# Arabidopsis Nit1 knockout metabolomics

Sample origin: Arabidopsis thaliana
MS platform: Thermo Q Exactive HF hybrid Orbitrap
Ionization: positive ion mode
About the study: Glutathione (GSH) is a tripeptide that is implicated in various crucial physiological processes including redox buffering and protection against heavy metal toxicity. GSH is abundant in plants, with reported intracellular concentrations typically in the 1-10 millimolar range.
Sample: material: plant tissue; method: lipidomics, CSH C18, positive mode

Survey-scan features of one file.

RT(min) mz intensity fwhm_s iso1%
0.18 149.0235 2.4e6 2 -
0.38 414.1616 5.8e6 1 -
0.38 365.1054 4.2e6 1 -
0.38 252.1087 2.6e6 1 -
0.38 207.0589 1.8e6 1 -
0.38 202.1261 1.4e6 2 -
0.38 259.1475 1.1e6 3 -
0.38 380.0802 8.9e5 2 -
0.38 595.1661 4.9e6 1 31
0.38 399.1221 4.8e6 2 -
0.38 258.1102 4.6e6 1 -
0.38 212.0589 4.3e6 1 -
0.38 149.0235 3.7e6 12 -
0.38 194.0849 3.6e6 1 -
0.38 328.1171 1.9e6 1 -
0.38 236.1678 1.5e6 2 -
0.38 611.1606 9.2e5 1 -
0.38 598.2497 6.8e5 1 -
0.39 579.1715 5.6e6 2 30
0.39 218.0459 5.2e6 2 -
0.39 620.1417 4.0e6 1 -
0.39 369.1188 3.3e6 2 20
0.39 158.0813 2.7e6 1 -
0.39 214.1550 2.7e6 1 -
0.39 180.0868 2.2e6 2 -
0.39 299.1164 2.2e6 1 -
0.39 213.0905 1.9e6 1 -
0.39 171.1493 1.8e6 2 -
0.39 282.1550 1.7e6 2 -
0.39 175.1078 1.7e6 1 -
0.39 633.1206 1.5e6 1 -
0.39 433.1131 1.4e6 1 -
0.39 249.0374 1.3e6 1 -
0.39 137.0631 1.1e6 1 -
0.39 337.1609 1.1e6 1 -
0.39 197.0630 9.8e5 1 -
0.39 193.1260 9.5e5 2 -
0.39 166.0534 9.1e5 1 -
0.39 161.0921 9.0e5 1 -
0.39 320.1340 8.0e5 1 -
0.39 198.0972 7.5e5 2 -
0.39 258.0980 7.5e5 2 -
0.39 570.2185 6.4e5 2 -
0.39 355.1788 6.1e5 1 -
0.39 162.0762 5.8e5 2 -
0.39 185.0325 5.4e6 1 -
0.39 631.1431 5.2e6 2 34
0.39 337.0722 4.1e6 1 -
0.39 379.0430 3.7e6 2 21
0.39 136.0792 3.6e6 2 -
0.39 409.1109 3.3e6 1 22
0.39 219.0268 3.2e6 1 -
0.39 441.1372 2.9e6 1 -
0.39 381.0949 2.7e6 2 17
0.39 146.0925 2.6e6 2 -
0.39 575.1765 2.4e6 1 28
0.39 617.1270 2.4e6 2 28
0.39 303.0844 2.3e6 2 -
0.39 321.0950 2.2e6 2 -
0.39 808.3036 2.0e6 2 41
0.39 335.1106 1.9e6 2 -
0.39 591.1480 1.6e6 1 32
0.39 535.1815 1.4e6 2 -
0.39 319.0792 1.4e6 1 -
0.39 360.1655 1.3e6 1 -
0.39 232.0408 1.3e6 1 -
0.39 302.1349 1.2e6 1 -
0.39 373.0798 1.2e6 2 -
0.39 296.1697 1.1e6 1 -
0.39 136.0619 1.1e6 1 -
0.39 338.0640 9.8e5 2 -
0.39 374.1214 8.7e5 1 -
0.39 409.1836 8.6e5 2 -
0.39 487.1927 8.4e5 2 -
0.39 480.1269 8.0e5 1 -
0.39 473.8790 7.5e5 1 -
0.39 508.1218 7.4e5 2 -
0.39 363.1414 7.1e5 1 -
0.39 138.0552 7.0e5 2 -
0.39 307.0794 7.0e5 2 -
0.39 797.2081 6.8e5 2 -
0.39 540.2445 6.7e5 2 -
0.39 263.0168 6.6e5 1 -
0.39 365.0664 6.3e5 1 -
0.39 363.0684 6.0e5 2 -
0.39 443.0957 5.6e5 1 -
0.40 240.8664 4.6e6 1 -
0.40 558.2818 4.1e6 2 32
0.40 143.0817 3.2e6 2 -
0.40 261.1560 3.0e6 2 9
0.40 372.9275 2.9e6 1 -
0.40 341.8182 2.3e6 1 -
0.40 192.1420 1.7e6 2 -
0.40 254.1615 1.6e6 2 -
0.40 293.1822 1.5e6 2 -
0.40 256.0019 1.4e6 2 -
0.40 362.0638 1.4e6 2 -
0.40 393.1347 1.1e6 2 -
0.40 368.2066 9.9e5 1 -
0.40 526.0366 9.7e5 2 -
